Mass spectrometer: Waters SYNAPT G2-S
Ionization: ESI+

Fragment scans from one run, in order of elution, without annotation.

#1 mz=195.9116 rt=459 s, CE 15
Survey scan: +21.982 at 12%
mz_array = { 105.9576, 120.9531, 121.1349, 124.0755, 135.9005, 136.9318, 136.9731, 136.9821, 138.9647, 139.9643, 140.9584, 153.0700, 154.9804, 154.9860, 155.9811 };
intensity_array = { 316, 173, 500, 194, 184, 296, 999, 347, 938, 367, 224, 184, 253, 114, 153 };

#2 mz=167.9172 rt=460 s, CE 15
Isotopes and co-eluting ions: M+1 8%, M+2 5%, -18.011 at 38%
mz_array = { 130.9702, 152.0617 };
intensity_array = { 789, 999 };

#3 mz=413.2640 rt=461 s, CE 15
mz_array = { 160.9885, 240.8343, 248.8955, 249.8305, 249.8367, 253.1423, 254.8356, 256.8455, 276.8749, 279.8291, 303.1490, 317.0155, 325.7873, 330.8803, 340.8329, 366.7558, 377.7610, 397.8126 };
intensity_array = { 410, 950, 573, 613, 428, 999, 540, 475, 475, 491, 573, 410, 459, 426, 884, 557, 442, 459 };

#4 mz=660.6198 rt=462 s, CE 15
mz_array = { 110.0748, 130.1072, 222.1208, 263.9868, 399.8257, 458.8582, 479.1779, 484.2277, 505.0425, 572.1520, 615.5134, 616.3278, 636.1240, 640.6639, 652.3445, 655.9559, 656.3544, 658.8260 };
intensity_array = { 363, 370, 335, 363, 468, 489, 419, 384, 370, 545, 391, 384, 468, 831, 580, 335, 999, 454 };

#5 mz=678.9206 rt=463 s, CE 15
mz_array = { 103.1174, 114.0573, 151.0875, 163.0861, 185.0888, 230.1699, 266.8799, 362.8486, 393.8497, 423.8688, 466.8799, 493.8213, 588.6954, 600.6754, 615.9091, 625.5391, 633.2228, 642.3138 };
intensity_array = { 378, 792, 500, 548, 414, 658, 475, 426, 999, 475, 451, 463, 426, 743, 707, 548, 414, 512 };

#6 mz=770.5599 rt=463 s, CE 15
mz_array = { 196.1137, 205.1364, 232.1167, 254.0392, 435.2697, 454.2368, 503.2685, 560.3000, 614.7112, 632.3876, 637.7908, 663.6910, 674.1646, 706.6124, 732.3714, 734.3113, 739.5920, 768.8607 };
intensity_array = { 419, 677, 628, 451, 435, 419, 532, 451, 580, 564, 451, 951, 483, 999, 564, 612, 886, 435 };

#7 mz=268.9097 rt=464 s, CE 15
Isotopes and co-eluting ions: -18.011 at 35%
mz_array = { 112.9007, 127.9835, 132.9237, 135.0064, 140.9582, 149.9070, 167.8739, 171.9995, 182.9339, 183.9341, 185.8838, 188.8598, 201.9776, 211.8760, 224.9682, 228.8889, 255.0868, 255.1714 };
intensity_array = { 567, 513, 490, 999, 696, 490, 593, 902, 619, 644, 541, 516, 541, 541, 490, 928, 516, 644 };

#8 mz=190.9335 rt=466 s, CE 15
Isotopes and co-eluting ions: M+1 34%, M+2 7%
mz_array = { 104.9579, 107.0394, 107.0485, 112.1076, 115.0520, 131.0841, 132.9039, 135.0454, 137.0699, 144.1033, 145.0734, 150.9115, 152.9066, 152.9765 };
intensity_array = { 234, 298, 298, 170, 191, 213, 553, 159, 211, 191, 149, 159, 999, 244 };

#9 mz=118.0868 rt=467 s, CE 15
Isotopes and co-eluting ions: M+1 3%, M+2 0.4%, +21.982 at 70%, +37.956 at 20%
mz_array = { 118.0873 };
intensity_array = { 999 };

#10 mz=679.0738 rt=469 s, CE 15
mz_array = { 100.0773, 101.0699, 129.0986, 136.0648, 213.0908, 216.9172, 299.0081, 384.1855, 396.8373, 439.8102, 445.2162, 451.7222, 464.2297, 479.1886, 539.7118, 570.2831, 637.8133, 675.6454 };
intensity_array = { 555, 491, 507, 999, 460, 539, 476, 412, 412, 539, 444, 682, 444, 539, 460, 888, 999, 571 };

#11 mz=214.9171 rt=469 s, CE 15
mz_array = { 100.9138, 115.0540, 132.9036, 139.8888, 139.9159, 149.9074, 173.0794, 195.0678 };
intensity_array = { 470, 676, 999, 491, 411, 470, 588, 617 };

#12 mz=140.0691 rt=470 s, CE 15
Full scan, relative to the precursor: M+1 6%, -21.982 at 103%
mz_array = { 100.9577, 102.0141, 132.9167, 133.1351 };
intensity_array = { 730, 577, 999, 991 };

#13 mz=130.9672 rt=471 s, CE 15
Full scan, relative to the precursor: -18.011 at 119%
mz_array = { 111.6349 };
intensity_array = { 999 };

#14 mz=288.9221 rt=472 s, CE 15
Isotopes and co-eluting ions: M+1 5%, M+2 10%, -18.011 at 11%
mz_array = { 110.0976, 130.9227, 157.9004, 169.8769, 171.8524, 174.9359, 186.8885, 186.9340, 201.0525, 202.1115, 202.8887, 210.8707, 211.8737, 212.8726, 233.0104, 253.9474, 254.9270, 256.8836 };
intensity_array = { 494, 326, 235, 359, 242, 225, 382, 370, 225, 292, 258, 999, 326, 991, 281, 326, 225, 247 };

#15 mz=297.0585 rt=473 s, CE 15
mz_array = { 126.8762, 130.0840, 141.0518, 144.9143, 145.1532, 154.0083, 154.9820, 155.8583, 158.8993, 164.9248, 171.8626, 194.9044, 197.0231, 206.8802, 209.8713, 214.9186, 216.8560, 238.8734 };
intensity_array = { 357, 614, 328, 296, 285, 371, 371, 500, 328, 342, 856, 328, 856, 328, 342, 999, 400, 300 };

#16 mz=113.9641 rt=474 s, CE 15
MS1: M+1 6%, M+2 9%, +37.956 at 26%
mz_array = { 100.9708 };
intensity_array = { 999 };

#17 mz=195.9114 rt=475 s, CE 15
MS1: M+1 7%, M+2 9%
mz_array = { 114.9505, 119.0891, 120.9524, 120.9566, 122.9499, 124.0514, 135.0453, 136.0461, 136.9318, 136.9741, 138.0547, 138.9677, 139.0035, 140.9603, 154.9839, 156.9655, 162.0679, 163.1810 };
intensity_array = { 196, 215, 242, 264, 177, 318, 364, 411, 271, 999, 177, 215, 299, 271, 495, 271, 205, 184 };

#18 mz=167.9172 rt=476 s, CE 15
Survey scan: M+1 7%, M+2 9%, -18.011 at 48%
mz_array = { 112.9582, 114.0621, 125.9788 };
intensity_array = { 999, 206, 573 };

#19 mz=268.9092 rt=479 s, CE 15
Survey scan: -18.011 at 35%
mz_array = { 115.9242, 128.8964, 136.9318, 142.0772, 149.9350, 157.9882, 168.9275, 181.2085, 183.9223, 184.8960, 193.8705, 194.9640, 208.9035, 209.8681, 210.8832, 224.9112, 250.7671, 257.2026 };
intensity_array = { 450, 607, 245, 529, 284, 235, 950, 255, 313, 284, 298, 274, 380, 372, 999, 274, 255, 313 };

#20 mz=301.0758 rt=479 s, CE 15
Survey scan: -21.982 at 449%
mz_array = { 127.8640, 128.8744, 158.9264, 170.9061, 173.8687, 174.8831, 199.9359, 204.8297, 209.8754, 210.0691, 211.8887, 212.9919, 214.9404, 215.1313, 242.9301, 253.0497, 264.2510, 294.0015 };
intensity_array = { 614, 631, 491, 579, 648, 403, 526, 438, 679, 386, 526, 491, 666, 491, 596, 596, 543, 999 };

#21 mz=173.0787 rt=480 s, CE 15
mz_array = { 111.9602, 114.9512, 116.9986, 120.9560, 130.9677, 132.9036, 136.9710, 154.9853, 158.0419 };
intensity_array = { 500, 605, 368, 447, 787, 394, 999, 447, 368 };

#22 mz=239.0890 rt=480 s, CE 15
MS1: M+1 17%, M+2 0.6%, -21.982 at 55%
mz_array = { 110.0593, 116.0019, 116.9122, 124.9333, 132.9082, 134.9077, 137.0439, 140.0023, 144.0794, 149.9080, 151.8975, 153.9135, 155.0585, 160.9923, 171.8658, 182.0330, 182.0892, 195.1196 };
intensity_array = { 999, 246, 270, 539, 237, 250, 302, 368, 342, 670, 421, 342, 473, 223, 250, 329, 237, 447 };

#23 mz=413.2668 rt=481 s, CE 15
mz_array = { 140.9600, 202.8358, 204.8318, 249.8375, 258.8499, 265.8067, 269.8311, 277.0033, 285.8062, 300.0332, 329.8095, 335.7890, 347.1454, 352.8561, 355.8028, 357.8390, 371.1689, 399.1575 };
intensity_array = { 360, 280, 320, 999, 360, 360, 320, 270, 336, 320, 300, 340, 410, 490, 390, 280, 380, 380 };

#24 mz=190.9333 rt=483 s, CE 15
mz_array = { 106.0637, 107.0517, 114.9536, 132.0580, 132.9069, 135.0476, 136.9343, 152.9044, 152.9839, 163.0108 };
intensity_array = { 444, 915, 583, 943, 666, 999, 444, 444, 416, 721 };

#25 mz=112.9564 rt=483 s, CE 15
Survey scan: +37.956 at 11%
mz_array = { 108.3544 };
intensity_array = { 999 };

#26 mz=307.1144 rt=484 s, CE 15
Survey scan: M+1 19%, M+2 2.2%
mz_array = { 123.0549, 132.9063, 144.9300, 145.0090, 156.8925, 178.8755, 192.8673, 192.8727, 207.8742, 207.8810, 208.9000, 209.8739, 210.8730, 210.8831, 227.8802, 227.8868, 250.8996, 251.8994 };
intensity_array = { 55, 71, 96, 55, 63, 48, 80, 90, 95, 79, 46, 999, 77, 119, 83, 211, 308, 77 };

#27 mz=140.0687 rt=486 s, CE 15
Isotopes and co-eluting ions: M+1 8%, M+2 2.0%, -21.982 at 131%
mz_array = { 100.9581, 102.0142, 102.9555, 108.9791, 113.9033, 120.1450 };
intensity_array = { 999, 719, 559, 394, 400, 300 };

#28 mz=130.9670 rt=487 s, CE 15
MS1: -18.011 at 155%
mz_array = { 100.4647 };
intensity_array = { 999 };

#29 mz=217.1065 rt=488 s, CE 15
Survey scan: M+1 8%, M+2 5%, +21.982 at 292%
mz_array = { 111.8949, 114.9010, 116.9297, 118.9225, 120.9561, 121.1329, 128.0592, 130.9252, 136.9320, 138.9628, 138.9669, 141.0081, 142.9295, 142.9503, 155.0724, 160.9607, 173.0825, 201.0417 };
intensity_array = { 166, 178, 178, 214, 333, 178, 392, 285, 176, 423, 362, 226, 488, 262, 226, 307, 999, 571 };

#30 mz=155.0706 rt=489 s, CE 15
mz_array = { 106.9625, 113.9630, 117.0092, 117.0703 };
intensity_array = { 780, 555, 749, 999 };

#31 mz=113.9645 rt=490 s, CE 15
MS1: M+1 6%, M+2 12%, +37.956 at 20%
mz_array = { 113.2234 };
intensity_array = { 999 };

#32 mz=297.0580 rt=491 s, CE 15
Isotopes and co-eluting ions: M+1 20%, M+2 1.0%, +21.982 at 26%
mz_array = { 103.0504, 112.9225, 160.0749, 166.8589, 176.9305, 186.9160, 189.8691, 190.9355, 192.9005, 200.9198, 209.1470, 209.8892, 210.0898, 211.0261, 217.8598, 230.8932, 240.8751, 250.9888 };
intensity_array = { 680, 595, 531, 574, 999, 489, 680, 553, 595, 553, 595, 744, 510, 617, 872, 510, 553, 553 };

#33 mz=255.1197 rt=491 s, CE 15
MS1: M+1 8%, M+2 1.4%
mz_array = { 112.9248, 133.9080, 133.9127, 136.9702, 140.0695, 156.8658, 175.1976, 180.9209, 180.9255, 192.9317, 194.9122, 194.9739, 197.1552, 198.9299, 199.1333, 216.9364, 218.9357, 234.9502 };
intensity_array = { 922, 561, 403, 400, 676, 722, 369, 453, 577, 860, 707, 676, 384, 999, 415, 615, 369, 415 };

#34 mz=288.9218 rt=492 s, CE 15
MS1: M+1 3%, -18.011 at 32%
mz_array = { 136.8954, 142.9563, 147.8648, 150.9135, 152.9041, 154.9850, 172.8606, 182.0102, 187.8855, 197.9230, 200.8456, 202.8992, 209.0892, 212.8680, 217.8584, 229.8760, 232.9021, 271.1462 };
intensity_array = { 343, 375, 390, 359, 375, 796, 441, 421, 500, 406, 421, 359, 406, 345, 375, 999, 593, 702 };

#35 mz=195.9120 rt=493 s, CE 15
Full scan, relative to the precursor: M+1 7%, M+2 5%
mz_array = { 106.9642, 107.9564, 113.9660, 123.9875, 129.9609, 136.9704, 136.9749, 138.9166, 139.1804, 140.9185, 140.9467, 148.0193, 155.1825, 156.9788, 168.0269 };
intensity_array = { 690, 708, 291, 999, 636, 514, 784, 436, 309, 272, 254, 509, 509, 363, 527 };

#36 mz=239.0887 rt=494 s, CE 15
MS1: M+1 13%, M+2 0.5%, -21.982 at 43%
mz_array = { 103.8504, 133.9111, 137.8246, 144.0642, 151.0754, 151.1175, 151.9029, 151.9270, 152.0618, 152.9210, 153.8404, 156.8896, 159.1557, 172.0079, 180.8723, 184.7886, 192.0770, 232.2795 };
intensity_array = { 258, 410, 300, 500, 999, 519, 460, 220, 420, 340, 360, 350, 340, 260, 330, 320, 330, 230 };

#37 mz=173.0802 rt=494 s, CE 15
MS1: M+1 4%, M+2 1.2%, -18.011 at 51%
mz_array = { 112.9574, 114.9182, 115.0529, 136.0994, 136.9747, 159.0923 };
intensity_array = { 590, 305, 402, 423, 999, 254 };

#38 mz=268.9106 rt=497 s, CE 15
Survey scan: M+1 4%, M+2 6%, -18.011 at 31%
mz_array = { 112.8995, 128.0627, 132.9073, 150.9160, 156.8873, 157.8970, 165.9005, 171.8584, 174.9007, 190.8479, 190.8900, 191.8917, 204.8985, 214.1001, 222.9132, 224.9550, 250.9023, 257.1138 };
intensity_array = { 483, 467, 548, 338, 290, 306, 338, 322, 419, 338, 306, 306, 419, 338, 354, 306, 306, 999 };

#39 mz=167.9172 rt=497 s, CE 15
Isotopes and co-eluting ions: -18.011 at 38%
mz_array = { 109.9669, 112.9569, 130.1636, 130.9827, 136.0612, 138.9833, 141.9653, 142.0215 };
intensity_array = { 174, 999, 122, 232, 268, 109, 224, 224 };

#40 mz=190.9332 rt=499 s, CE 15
mz_array = { 107.0505, 127.8859, 130.9051, 131.0608, 133.9054, 135.0433, 135.0481, 144.1412, 150.0666, 152.9126, 178.0771 };
intensity_array = { 649, 395, 931, 564, 423, 999, 872, 564, 451, 621, 790 };

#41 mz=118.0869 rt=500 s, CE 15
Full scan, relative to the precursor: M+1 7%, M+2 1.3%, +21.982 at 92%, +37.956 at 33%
mz_array = { 118.0887 };
intensity_array = { 999 };

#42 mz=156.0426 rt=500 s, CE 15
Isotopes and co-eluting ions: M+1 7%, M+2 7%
mz_array = { 129.0706, 133.1656, 140.9174, 142.0503, 145.0945 };
intensity_array = { 400, 999, 500, 450, 549 };

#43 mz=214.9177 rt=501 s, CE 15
mz_array = { 112.9016, 118.9211, 128.9129, 130.9227, 131.9298, 134.9437, 140.9143, 144.0473, 146.0834, 147.9993, 148.8992, 151.9298, 156.8992, 164.1914, 174.8989, 190.0890, 201.0500, 202.0646 };
intensity_array = { 999, 594, 540, 891, 540, 459, 486, 783, 729, 999, 459, 778, 513, 945, 729, 459, 621, 702 };

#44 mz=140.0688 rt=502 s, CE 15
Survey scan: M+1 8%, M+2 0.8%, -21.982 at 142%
mz_array = { 101.1510, 104.9734, 110.7202, 112.7925, 120.7672, 120.9425, 121.6903 };
intensity_array = { 315, 500, 352, 999, 571, 481, 278 };

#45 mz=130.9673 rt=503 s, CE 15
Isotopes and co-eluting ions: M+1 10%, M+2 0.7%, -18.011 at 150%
mz_array = { 100.9576 };
intensity_array = { 999 };

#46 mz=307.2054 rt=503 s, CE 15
mz_array = { 102.0921, 116.1066, 118.9202, 143.0627, 208.8816, 208.9036, 209.8726, 210.8687, 210.8814, 212.8711, 227.8806, 227.8869, 228.1008, 232.8328, 245.8949, 250.8996, 250.9053, 268.9112 };
intensity_array = { 68, 60, 101, 86, 62, 55, 999, 61, 134, 57, 75, 82, 58, 65, 70, 205, 81, 88 };

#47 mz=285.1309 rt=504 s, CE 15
mz_array = { 112.9881, 124.0641, 129.9044, 132.9072, 138.9888, 149.9033, 184.0053, 202.8670, 204.8359, 209.8718, 209.8772, 210.2292, 212.8801, 227.8890, 229.1018, 229.1122, 247.8857, 252.8915 };
intensity_array = { 822, 437, 248, 334, 240, 223, 463, 223, 231, 999, 594, 206, 197, 362, 334, 351, 257, 206 };

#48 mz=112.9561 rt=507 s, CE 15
mz_array = { 105.0733, 110.2972 };
intensity_array = { 999, 384 };

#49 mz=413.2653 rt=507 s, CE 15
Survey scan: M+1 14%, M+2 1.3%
mz_array = { 116.9312, 171.8618, 186.8472, 214.9910, 219.0772, 221.0715, 242.8602, 258.9113, 263.8356, 265.8130, 267.8452, 276.8517, 313.8086, 329.8112, 352.9967, 355.8039, 361.6795, 367.8239 };
intensity_array = { 378, 621, 472, 702, 526, 472, 999, 432, 729, 472, 729, 419, 378, 526, 391, 540, 851, 526 };

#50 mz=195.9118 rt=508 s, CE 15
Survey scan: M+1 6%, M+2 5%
mz_array = { 114.9539, 115.1467, 121.9517, 136.9729, 138.9494, 138.9626, 139.8642, 139.8886, 149.0303, 150.9180, 153.0674, 154.9838, 156.8951, 156.9780, 167.0378, 172.9954, 180.1372, 181.0621 };
intensity_array = { 105, 266, 161, 999, 130, 300, 87, 130, 99, 167, 99, 275, 93, 173, 93, 365, 204, 99 };

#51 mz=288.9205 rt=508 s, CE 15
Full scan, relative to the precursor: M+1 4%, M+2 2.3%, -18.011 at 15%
mz_array = { 100.9345, 121.0049, 130.9257, 136.9881, 146.9366, 172.8520, 174.9184, 178.0771, 187.8349, 189.8690, 211.8768, 214.8492, 220.9010, 229.8772, 230.8798, 231.8158, 271.1494, 272.1501 };
intensity_array = { 295, 333, 879, 345, 356, 512, 397, 435, 295, 615, 295, 512, 295, 295, 352, 320, 999, 307 };

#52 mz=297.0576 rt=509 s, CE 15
mz_array = { 107.8787, 129.8845, 130.9277, 136.0646, 140.9148, 146.9643, 171.8589, 189.8670, 190.9209, 192.8821, 203.8642, 205.0237, 209.9385, 214.9221, 218.0883, 232.8230, 250.8883, 256.8989 };
intensity_array = { 999, 383, 544, 287, 547, 561, 301, 698, 287, 274, 356, 329, 301, 725, 370, 274, 286, 410 };

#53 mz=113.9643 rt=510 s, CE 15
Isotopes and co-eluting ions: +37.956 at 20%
mz_array = { 103.2566, 107.2136, 107.3800 };
intensity_array = { 400, 999, 999 };

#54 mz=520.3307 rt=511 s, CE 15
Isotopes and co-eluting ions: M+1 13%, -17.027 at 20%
mz_array = { 133.0847, 184.0727, 190.0787, 212.8552, 279.0016, 301.0380, 319.0348, 320.7873, 327.2760, 359.1706, 368.7487, 415.2605, 435.2393, 445.1335, 463.7755, 466.0538, 503.3119, 509.5368 };
intensity_array = { 765, 609, 500, 999, 515, 562, 734, 546, 531, 671, 453, 484, 827, 671, 702, 874, 546, 484 };

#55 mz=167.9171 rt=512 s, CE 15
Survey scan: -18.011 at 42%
mz_array = { 112.9551, 120.9764, 129.0650, 165.0732 };
intensity_array = { 999, 919, 559, 799 };

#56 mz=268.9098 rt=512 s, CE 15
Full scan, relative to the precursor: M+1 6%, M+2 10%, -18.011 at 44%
mz_array = { 122.9518, 128.0651, 133.0769, 144.9274, 145.0459, 149.9080, 153.0065, 159.1191, 164.8970, 167.0141, 182.9454, 185.8857, 189.8720, 208.9004, 210.9015, 214.8620, 228.8947, 251.8725 };
intensity_array = { 690, 828, 547, 880, 523, 804, 690, 547, 595, 619, 785, 925, 880, 571, 714, 666, 666, 999 };

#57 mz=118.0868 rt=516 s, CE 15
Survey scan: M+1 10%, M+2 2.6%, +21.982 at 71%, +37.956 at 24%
mz_array = { 118.0851, 118.0888 };
intensity_array = { 999, 880 };

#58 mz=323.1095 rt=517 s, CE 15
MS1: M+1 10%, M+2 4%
mz_array = { 116.9344, 117.0707, 131.9365, 156.9680, 167.9188, 175.8843, 175.8964, 178.0897, 186.9130, 196.8504, 198.9062, 207.8813, 224.8325, 225.8890, 254.8440, 264.2635, 292.1822, 323.1063 };
intensity_array = { 999, 565, 271, 271, 293, 250, 239, 282, 478, 326, 391, 250, 380, 315, 391, 597, 423, 402 };

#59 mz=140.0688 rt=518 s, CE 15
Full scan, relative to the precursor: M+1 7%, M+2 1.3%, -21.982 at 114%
mz_array = { 100.9555, 105.6735, 109.0089, 121.4598, 126.3508, 129.8545, 137.7916 };
intensity_array = { 601, 744, 630, 999, 601, 515, 601 };

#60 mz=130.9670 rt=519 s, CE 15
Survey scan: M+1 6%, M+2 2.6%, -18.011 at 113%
mz_array = { 105.6114, 105.9501 };
intensity_array = { 764, 999 };
